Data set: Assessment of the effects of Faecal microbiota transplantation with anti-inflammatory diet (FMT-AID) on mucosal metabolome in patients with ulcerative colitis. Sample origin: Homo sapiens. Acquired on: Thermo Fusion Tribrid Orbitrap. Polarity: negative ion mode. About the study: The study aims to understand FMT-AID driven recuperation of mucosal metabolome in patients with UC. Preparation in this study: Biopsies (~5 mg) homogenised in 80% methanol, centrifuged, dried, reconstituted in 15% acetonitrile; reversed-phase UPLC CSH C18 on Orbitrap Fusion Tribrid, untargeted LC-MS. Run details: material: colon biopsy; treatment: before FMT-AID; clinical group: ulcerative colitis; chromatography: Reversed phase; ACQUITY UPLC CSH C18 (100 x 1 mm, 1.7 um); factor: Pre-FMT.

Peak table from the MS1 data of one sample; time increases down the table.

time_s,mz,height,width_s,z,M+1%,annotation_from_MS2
417,488.171,4.7e5,12,1,23,C20H30N3O9S-
418,91.004,5.5e6,7,-,-,
418,89.024,1.3e6,9,-,-,
424,91.003,5.6e6,16,-,-,
425,190.051,1.4e5,9,-,-,
427,116.928,9.8e5,7,-,-,
427,165.019,3.0e5,36,1,9,
427,241.119,2.0e5,9,1,13,C11H17N2O4-
427,615.347,1.6e5,9,1,26,C26H47N8O9-
431,131.071,9.4e5,7,-,-,
431,659.253,2.2e5,23,1,30,
438,131.071,1.6e6,11,1,6,
438,199.059,1.2e5,12,1,11,
441,225.113,1.4e5,9,1,13,
445,91.003,5.5e6,18,-,-,
445,270.071,1.4e5,7,1,13,C14H12N3OS-
447,659.363,1.2e5,7,1,27,
449,89.024,1.3e6,23,-,-,
449,116.928,1.0e6,21,-,-,
449,112.985,1.0e6,14,-,-,
449,563.141,1.6e5,9,1,28,C26H27O14-
449,186.114,1.3e5,9,1,7,
452,329.124,2.9e5,11,1,19,C15H21O8-
456,165.056,2.7e6,9,1,10,
456,233.043,2.2e5,9,1,10,C10H10NaO5-
459,204.067,8.3e5,9,1,11,
465,183.066,3.6e5,9,1,11,C9H11O4-
465,179.035,1.5e5,9,-,-,
466,91.004,5.3e6,7,-,-,
466,89.024,1.1e6,7,-,-,
466,112.985,1.0e6,11,-,-,
466,116.928,9.9e5,14,-,-,
466,130.944,6.2e5,12,1,1,
468,173.082,3.5e5,9,1,8,Suberic acid; C8H14O4 [M-H]-
470,91.003,5.5e6,16,-,-,
470,89.024,1.2e6,23,-,-,
470,202.108,7.6e5,7,1,10,C9H16NO4-
470,449.204,1.5e5,9,-,-,C21H29N4O7-
473,129.056,1.6e5,290,1,8,
473,241.108,1.2e5,9,-,-,
475,910.490,1.4e5,7,1,44,
481,171.066,4.8e5,18,1,8,C8H11O4-
481,236.093,3.3e5,11,1,12,
482,91.004,5.3e6,7,-,-,
482,115.921,6.8e5,7,-,-,
482,130.944,6.6e5,7,-,-,
484,151.040,4.9e5,11,1,8,
486,91.003,5.4e6,7,-,-,
486,89.024,1.1e6,12,-,-,
486,100.933,6.7e5,23,-,-,
486,261.008,2.1e5,98,-,-,C9H9O7S-
491,261.135,1.4e5,9,1,14,C12H21O6-
491,173.082,1.3e5,9,-,-,C8H13O4-
493,91.004,5.7e6,18,-,-,
498,193.051,2.9e7,9,1,11,
498,261.038,2.1e6,9,1,12,
498,409.091,5.1e5,5,1,20,
498,121.029,3.5e5,14,1,8,
498,323.009,3.2e5,9,1,14,
498,149.061,2.4e5,9,1,10,
498,329.026,2.1e5,11,1,14,
498,121.066,1.6e5,9,-,-,C8H9O-
498,278.028,1.2e5,14,1,12,
500,193.021,1.3e5,9,-,-,
504,187.098,1.3e6,9,1,10,Azelaic acid; C9H16O4 [M-H]-
505,137.024,2.7e5,21,1,8,C7H5O3-
507,89.024,9.6e5,34,-,-,C3H5O3-
507,359.125,2.1e5,7,1,20,C18H19N2O6-
507,145.087,1.4e5,12,-,-,
509,91.004,5.0e6,7,-,-,
509,317.151,1.5e5,14,1,20,
511,112.985,1.2e6,12,-,-,
511,116.928,1.0e6,18,-,-,
511,238.109,1.3e5,9,1,12,C12H16NO4-
516,232.059,1.6e5,119,2,21,
516,214.145,1.6e5,9,-,-,
520,116.928,1.1e6,14,-,-,
521,174.956,1.0e6,121,-,-,
523,91.003,5.3e6,11,-,-,
525,454.221,1.3e5,7,1,20,
528,201.113,2.7e5,9,1,10,
532,91.004,5.0e6,7,-,-,
536,112.985,1.3e6,12,1,3,
536,115.921,9.9e5,18,-,-,
537,228.161,3.1e5,7,-,-,C12H22NO3-
539,91.003,5.1e6,20,-,-,
541,112.985,1.4e6,36,-,-,
541,116.928,1.0e6,11,-,-,
541,248.961,1.5e5,55,1,6,
543,130.944,1.1e6,11,-,-,
543,242.944,2.6e5,103,-,-,
543,272.187,1.4e5,7,-,-,
543,310.931,1.3e5,53,-,-,
546,91.004,4.6e6,7,-,-,
546,112.986,1.3e6,11,-,-,
546,385.223,6.7e5,7,-,-,C20H33O7-
546,179.071,5.3e5,7,1,11,Propylparaben; C10H12O3 [M-H]-
546,230.997,3.0e5,75,1,9,C8H7O6S-
546,251.093,1.8e5,7,-,-,C13H15O5-
550,91.003,4.9e6,18,-,-,
550,221.082,2.4e5,9,1,12,
550,215.129,2.1e5,7,-,-,
552,349.202,2.4e5,13,1,22,
555,479.209,8.3e6,7,1,28,
555,242.176,4.0e6,7,1,14,C13H24NO3-
555,496.199,9.7e5,7,1,24,
555,469.180,9.6e5,7,1,26,
555,565.155,8.9e5,9,1,34,
555,310.164,2.4e5,7,-,-,
555,547.196,1.8e5,7,1,28,
555,551.139,1.2e5,7,1,28,
557,369.228,1.2e6,13,1,21,TXB2; C20H34O6 [M-H]-
557,313.120,2.8e5,9,1,19,C17H17N2O4-
557,367.213,2.8e5,7,1,19,
557,251.129,2.5e5,9,1,15,C14H19O4-
557,249.113,1.8e5,7,-,-,
557,399.203,1.2e5,9,1,22,
559,193.087,8.2e5,9,1,11,
559,383.244,7.4e5,11,1,23,C21H35O6-
559,390.250,5.6e5,7,1,20,
559,253.145,3.6e5,9,1,14,C14H21O4-
559,207.103,2.0e5,9,1,11,
559,286.203,1.6e5,7,-,-,
561,251.093,2.2e5,9,1,16,
561,331.249,2.0e5,5,1,18,
562,351.218,7.9e6,7,1,22,
562,660.168,9.5e5,9,1,37,
562,419.205,5.8e5,7,1,22,
562,387.194,4.1e5,7,-,-,
562,414.213,4.1e5,7,1,23,
562,333.207,4.0e5,9,1,22,
562,451.143,3.2e5,7,-,-,
562,329.234,2.6e5,11,1,20,
562,315.197,1.7e5,7,-,-,
562,646.189,1.6e5,7,1,40,
562,389.192,1.3e5,5,-,-,
564,91.004,4.3e6,7,-,-,
564,115.921,1.0e6,9,-,-,
564,309.170,1.3e5,9,-,-,
566,353.233,1.2e6,7,1,21,
566,513.245,2.3e5,7,-,-,
566,229.145,1.5e5,7,-,-,
570,420.251,1.8e7,7,1,25,C22H34N3O5-
570,374.245,2.3e6,7,1,23,C21H32N3O3-
570,410.222,6.9e5,9,1,22,
570,437.241,4.8e5,9,1,23,
571,506.196,6.8e5,11,1,27,
571,207.139,3.7e5,7,1,13,C13H19O2-
571,492.181,1.3e5,9,1,27,
573,130.944,1.6e6,41,-,-,
575,293.176,4.7e6,9,1,18,C17H25O4-
575,91.003,4.5e6,18,-,-,
575,309.171,1.3e6,9,1,17,C17H25O5-
575,239.129,3.8e5,9,1,14,C13H19O4-
575,361.163,2.7e5,7,1,17,
575,236.105,1.8e5,5,-,-,
578,333.207,1.8e6,9,1,21,
578,320.223,3.0e5,7,1,20,C19H30NO3-
578,315.197,1.7e5,7,-,-,
580,243.160,7.8e5,7,1,14,
580,451.270,5.5e5,9,1,25,C25H39O7-
580,405.265,5.0e5,7,1,24,
580,215.129,1.6e5,9,-,-,C11H19O4-
582,395.244,2.1e6,9,1,23,C22H35O6-
582,187.134,7.5e5,7,1,9,C10H19O3-
582,431.221,3.6e5,5,-,-,
582,345.228,3.1e5,5,1,19,C18H33O6-
582,399.203,2.3e5,7,1,21,C20H31O8-
582,379.249,2.2e5,9,-,-,
582,441.249,1.8e5,11,-,-,C23H37O8-
582,393.228,1.6e5,12,-,-,
584,270.208,2.2e5,5,-,-,C15H28NO3-
584,263.165,2.1e5,7,-,-,
584,231.160,1.9e5,9,-,-,
584,453.286,1.5e5,11,-,-,
584,227.165,1.4e5,7,-,-,
586,130.944,1.2e6,7,-,-,
586,100.933,1.0e6,14,-,-,
586,194.082,4.0e5,7,1,10,
587,435.250,2.1e7,9,1,26,C23H35N2O6-
587,471.227,1.1e6,7,1,23,C23H36ClN2O6-
587,291.160,4.2e5,9,1,19,C17H23O4-
587,503.238,3.9e5,9,1,25,C24H36N2NaO8-
587,507.272,2.3e5,11,1,27,
587,498.246,1.6e5,7,-,-,
589,91.004,3.7e6,11,-,-,
589,249.150,1.4e5,7,-,-,
591,464.302,2.8e5,7,1,26,C26H42NO6-
591,337.239,1.8e5,7,1,20,
593,433.235,1.7e6,11,1,25,
593,267.114,5.5e5,9,1,17,C16H15N2O2-
593,390.240,4.2e5,7,1,22,C21H32N3O4-
594,91.003,4.1e6,12,-,-,
594,387.287,2.2e5,7,-,-,
596,315.254,7.1e5,9,1,20,C18H36O4 [M-H]-
596,335.223,2.5e5,23,1,21,
598,266.104,2.0e6,9,1,14,
600,115.921,1.3e6,71,-,-,
600,480.310,2.2e5,16,1,26,
600,311.223,2.1e5,16,1,20,
602,100.933,1.3e6,96,-,-,
603,313.239,4.6e5,7,1,18,
603,435.275,2.0e5,7,-,-,C25H39O6-
603,275.165,1.3e5,7,-,-,
605,279.197,2.7e6,9,1,18,C17H27O3-
605,233.155,1.7e6,7,1,17,
605,253.083,3.7e5,9,1,10,
605,277.181,3.3e5,9,1,17,C17H25O3-
605,347.184,2.7e5,5,-,-,C18H28NaO5-
605,453.333,2.2e5,7,1,26,
605,491.276,1.4e5,7,-,-,
609,277.145,2.2e5,9,1,15,
611,453.286,3.6e6,7,1,28,C25H41O7-
611,407.280,1.8e6,7,1,25,C24H39O5-
611,475.268,4.0e5,7,-,-,
611,448.307,3.4e5,11,1,26,C26H42NO5-
611,343.249,3.2e5,9,1,20,C19H35O5-
611,481.281,2.6e5,9,1,27,C26H41O8-
612,315.197,1.6e5,7,1,22,
612,221.155,1.6e5,5,-,-,
614,281.212,5.9e5,7,1,17,
614,293.212,2.7e5,9,1,18,
614,467.349,1.5e5,7,-,-,
618,311.169,3.3e6,89,1,18,C17H27O3S-
618,339.200,2.1e6,77,1,20,
618,297.153,1.4e6,89,1,17,C16H25O3S-
618,317.212,1.1e6,9,1,21,
618,826.561,2.0e5,71,1,51,
618,275.169,1.3e5,77,1,15,C14H27O3S-
618,451.354,1.3e5,7,-,-,
619,91.003,4.1e6,28,-,-,
619,325.184,3.6e6,78,1,19,C18H29O3S-
619,130.944,1.3e6,12,-,-,
619,265.148,6.0e5,91,1,14,C12H26O4S [M-H]-
619,582.510,5.6e5,39,1,37,C35H68NO5-
619,802.561,2.5e5,75,-,-,
621,269.212,2.1e5,16,1,17,
623,529.281,2.1e5,7,1,32,
625,271.228,6.8e5,9,1,17,C16H31O3-
625,498.355,2.1e5,9,-,-,
625,363.215,1.9e5,9,-,-,C19H32NaO5-
627,295.228,4.3e6,9,1,19,C18H31O3-
627,481.365,2.6e6,7,1,29,C27H49N2O5-
627,250.145,4.7e5,7,1,13,C14H20NO3-
627,307.228,3.7e5,9,1,20,
627,567.311,3.5e5,7,1,36,
627,346.145,2.4e5,9,1,27,
627,471.336,2.2e5,7,1,28,
628,371.244,1.9e5,9,1,21,C20H35O6-
630,319.228,6.9e6,9,1,22,
630,276.161,8.0e5,7,1,17,
630,317.212,3.4e5,7,1,21,
630,375.239,3.3e5,14,1,20,C19H35O7-
630,387.215,2.5e5,9,1,22,
630,498.263,2.4e5,11,1,27,LPE 20:5; C25H42NO7P [M-H]-
632,512.299,6.3e5,7,1,23,LPC 14:0; C22H46NO7P [M+HCOO]-
632,343.228,3.5e5,7,1,28,
632,655.360,2.6e5,7,1,39,C36H51N2O9-
632,311.223,1.3e5,9,-,-,
634,424.247,1.9e5,7,-,-,
635,297.244,2.5e6,9,1,20,
635,747.566,3.3e5,69,1,46,
635,562.315,2.8e5,7,1,29,LPC 18:3; C26H48NO7P [M+HCOO]-
635,803.565,1.3e5,75,-,-,
637,347.172,5.6e5,7,1,14,
637,474.263,1.6e5,9,1,27,
639,437.291,6.0e6,9,1,28,C25H41O6-
639,391.286,4.1e6,7,1,27,
639,321.244,8.2e5,7,1,20,
639,345.244,5.3e5,9,1,22,C22H33O3-
639,459.273,4.4e5,9,1,26,C25H40NaO6-
639,783.579,1.8e5,7,1,52,
643,450.263,1.3e6,9,1,21,LPE 16:1; C21H42NO7P [M-H]-
643,538.315,1.1e6,7,1,25,
643,492.346,3.6e5,21,1,28,C25H51NO6P-
644,551.386,4.2e5,7,1,37,Antioxidant 1024; C34H52N2O4 [M-H]-
646,500.278,3.5e6,11,1,28,
646,524.278,4.7e5,9,1,28,LPE 22:6; C27H44NO7P [M-H]-
648,526.315,4.0e5,7,1,26,
648,464.315,1.3e5,11,1,24,C23H47NO6P-
650,436.343,6.1e5,7,1,25,C26H46NO4-
650,323.259,3.3e5,9,1,22,
650,438.263,1.3e5,7,-,-,
651,588.331,4.3e5,16,1,31,LPC 20:4; C28H50NO7P [M+HCOO]-
651,297.244,4.1e5,11,1,17,
651,347.259,3.6e5,9,1,24,
653,564.331,3.5e6,7,1,29,LPC 18:2; C26H50NO7P [M+HCOO]-
653,299.259,2.6e6,9,1,19,
653,711.423,2.2e5,11,1,42,
653,529.281,1.8e5,9,1,37,
655,476.278,3.4e6,9,1,25,LPE 18:2; C23H44NO7P [M-H]-
655,526.294,5.9e5,11,1,27,LPE 22:5; C27H46NO7P [M-H]-
659,552.331,1.6e5,7,1,24,
660,91.003,4.2e6,27,-,-,
660,502.294,3.9e5,9,1,29,LPE 20:3; C25H46NO7P [M-H]-
660,333.257,3.5e5,107,1,20,C18H38O3P-
660,249.150,2.8e5,9,1,17,C15H21O3-
660,464.278,2.4e5,7,1,23,LPE 17:1; C22H44NO7P [M-H]-
662,518.362,2.1e5,18,1,29,C27H53NO6P-
662,513.275,1.5e5,119,-,-,C23H47O8P2-
662,434.268,1.3e5,9,1,24,
664,608.318,2.5e5,11,1,30,
666,540.331,1.4e7,9,1,28,
666,530.302,1.3e5,9,1,23,
666,422.268,1.2e5,9,1,22,
667,590.346,1.7e5,11,1,32,LPC 20:3; C28H52NO7P [M+HCOO]-
669,452.279,1.0e7,9,1,23,LPE 16:0; C21H44NO7P [M-H]-
669,520.266,1.3e5,9,1,25,
671,460.283,6.0e5,9,1,26,
671,421.296,1.5e5,9,-,-,C25H41O5-
673,528.310,3.1e5,11,1,28,LPE 22:4; C27H48NO7P [M-H]-
673,828.577,1.3e5,59,1,50,
675,634.334,1.4e5,9,1,28,C28H54NNaO11P-
676,566.347,6.3e6,11,1,30,LPC 18:1; C26H52NO7P [M+HCOO]-
676,695.428,1.6e6,9,1,43,Antioxidant 697; C40H60N2O8 [M-H]-
680,478.294,1.3e7,9,1,25,
680,91.003,4.0e6,16,-,-,
680,693.412,2.6e5,9,1,41,C40H57N2O8-
680,546.282,2.3e5,11,1,26,
683,524.336,4.3e5,9,1,25,C25H51NO8P-
685,554.346,3.4e5,11,1,28,
685,271.228,2.6e5,9,1,15,C16H31O3-
687,436.284,1.7e7,9,1,23,C21H43NO6P-
687,504.271,3.0e5,11,1,24,
689,91.004,3.2e6,11,1,0,
689,301.217,2.3e6,9,1,22,FA 20:5; C20H30O2 [M-H]-
689,419.302,2.2e5,9,1,22,
691,466.294,7.3e5,11,1,24,LPE 17:0; C22H46NO7P [M-H]-
691,592.362,4.1e5,11,1,30,LPC 20:2; C28H54NO7P [M+HCOO]-
692,526.351,3.0e5,9,1,27,C25H53NO8P-
692,327.254,1.9e5,11,1,22,C19H35O4-
694,115.921,1.3e6,16,-,-,
694,504.310,4.8e5,11,1,27,LPE 20:2; C25H48NO7P [M-H]-
694,524.299,2.4e5,116,-,-,LPS 18:0; C24H48NO9P [M-H]-
696,438.299,7.3e5,11,1,22,
698,568.362,2.9e5,11,1,29,
699,462.299,5.8e6,11,1,26,C23H45NO6P-
699,580.495,1.7e5,18,1,37,C35H66NO5-
699,530.287,1.7e5,12,1,27,C24H46NNaO8P-
701,480.310,1.3e6,11,1,24,
705,619.289,1.6e5,150,1,31,LPI 20:4; C29H49O12P [M-H]-
707,91.003,3.8e6,18,-,-,
707,552.367,1.7e5,12,1,28,
708,450.299,4.9e5,12,1,22,C22H45NO6P-
710,192.929,1.9e5,50,-,-,
712,464.315,1.5e5,12,1,28,
714,91.003,4.0e6,16,-,-,
714,130.944,2.5e6,36,1,1,
714,100.933,2.3e6,34,-,-,
714,304.914,2.1e5,36,1,6,
715,116.921,2.8e5,57,1,7,
715,128.950,1.3e5,50,-,-,
717,115.921,2.4e6,23,-,-,
717,112.985,1.3e6,7,-,-,
717,132.923,4.8e5,53,-,-,
717,131.944,3.1e5,52,1,7,
717,101.934,2.8e5,52,1,5,
717,99.926,1.6e5,57,-,-,
719,180.862,1.7e5,12,1,8,
719,178.865,1.4e5,12,-,-,
719,136.872,1.3e5,12,-,-,
719,134.875,1.2e5,11,-,-,
721,100.933,2.3e6,21,-,-,
721,170.833,2.9e5,14,1,6,
721,168.836,1.9e5,14,-,-,
724,116.928,1.5e6,7,-,-,
724,112.986,1.4e6,9,-,-,
726,378.919,1.4e5,41,-,-,
728,130.944,2.5e6,27,-,-,
728,115.921,2.3e6,18,-,-,
728,112.985,1.5e6,12,-,-,
732,91.004,4.6e6,21,-,-,
732,232.059,2.3e5,28,2,24,
735,116.928,1.6e6,23,-,-,
739,115.921,1.5e6,25,1,1,
740,89.024,7.4e5,9,-,-,
742,110.976,1.6e5,84,-,-,
744,130.944,1.2e6,21,-,-,
746,116.928,1.6e6,7,-,-,
746,102.957,1.9e5,86,-,-,
749,91.003,5.0e6,7,-,-,
753,91.003,4.8e6,7,-,-,
755,221.947,4.2e5,75,1,2,
755,164.927,1.8e5,89,-,-,
756,91.003,5.3e6,21,-,-,
758,89.024,1.1e6,18,-,-,
767,91.004,5.0e6,7,-,-,
776,91.003,5.2e6,9,-,-,
778,116.928,1.5e6,34,-,-,
783,91.003,5.3e6,16,-,-,
783,89.024,1.4e6,7,-,-,
785,91.003,5.1e6,5,-,-,
785,96.960,4.1e5,32,-,-,
792,91.003,5.1e6,11,-,-,
794,89.024,1.4e6,9,-,-,
801,91.003,5.1e6,14,-,-,
801,116.928,1.2e6,23,-,-,
806,89.024,1.5e6,18,-,-,
817,112.985,1.2e6,25,-,-,
821,91.003,5.2e6,23,-,-,
829,207.931,4.3e5,68,-,-,
833,91.004,5.2e6,7,-,-,
